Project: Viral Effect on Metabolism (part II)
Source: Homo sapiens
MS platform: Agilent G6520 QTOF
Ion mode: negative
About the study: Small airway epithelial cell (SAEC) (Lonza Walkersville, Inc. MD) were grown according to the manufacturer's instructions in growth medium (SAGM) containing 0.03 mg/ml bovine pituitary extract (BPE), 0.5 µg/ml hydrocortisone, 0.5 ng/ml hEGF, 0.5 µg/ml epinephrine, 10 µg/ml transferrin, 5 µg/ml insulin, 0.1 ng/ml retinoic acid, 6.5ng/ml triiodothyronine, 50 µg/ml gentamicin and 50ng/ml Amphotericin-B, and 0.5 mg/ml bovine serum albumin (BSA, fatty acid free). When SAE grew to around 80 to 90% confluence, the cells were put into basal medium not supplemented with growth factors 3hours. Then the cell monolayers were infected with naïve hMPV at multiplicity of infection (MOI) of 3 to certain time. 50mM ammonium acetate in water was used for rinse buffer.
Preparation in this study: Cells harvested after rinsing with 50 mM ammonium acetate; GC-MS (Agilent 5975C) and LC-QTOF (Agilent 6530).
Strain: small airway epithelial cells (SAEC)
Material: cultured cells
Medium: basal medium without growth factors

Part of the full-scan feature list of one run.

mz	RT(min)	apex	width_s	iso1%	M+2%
416.268	13.39	5.5e3	9	33	-
434.297	13.39	4.8e3	9	-	-
459.309	13.39	4.5e3	8	-	-
255.247	13.44	1.0e4	6	-	-
204.925	13.44	9.1e3	6	-	-
119.025	13.46	7.2e3	6	-	-
237.105	13.46	4.9e3	6	-	-
233.059	13.46	4.9e3	6	18	-
141.025	13.46	4.3e3	6	-	-
175.054	13.47	1.1e5	6	13	5
207.081	13.49	3.7e4	6	-	-
433.316	13.49	1.7e4	6	-	-
581.395	13.49	6.5e3	6	-	-
253.034	13.49	4.5e3	6	-	-
390.272	13.49	4.2e3	6	-	-
248.973	13.56	8.3e3	54	-	-
96.970	13.56	5.9e3	11	-	-
182.059	13.57	5.9e3	9	-	-
242.079	13.57	5.0e3	8	-	-
244.057	13.57	4.0e3	9	-	-
122.969	13.66	7.8e3	63	-	-
188.939	13.69	5.5e3	62	-	-
204.913	13.84	1.1e4	62	-	-
275.123	13.94	1.2e4	11	18	6
459.310	13.94	4.6e3	65	-	-
138.942	13.96	1.1e4	63	-	-
154.916	13.99	4.0e3	41	-	-
220.887	14.09	8.0e3	62	-	-
390.253	14.16	4.8e3	68	-	-
249.026	14.29	4.7e3	29	-	-
416.269	14.31	6.8e3	65	-	-
253.021	14.36	5.8e3	65	-	-
285.046	14.37	5.0e3	64	-	-
247.049	14.41	6.0e3	73	-	-
487.282	14.54	4.4e3	65	-	-
366.013	14.64	1.9e4	22	-	-
387.995	14.64	5.1e3	26	-	-
695.078	14.67	7.5e3	17	28	25
260.088	14.67	6.5e3	14	-	-
328.058	14.69	1.1e5	19	-	-
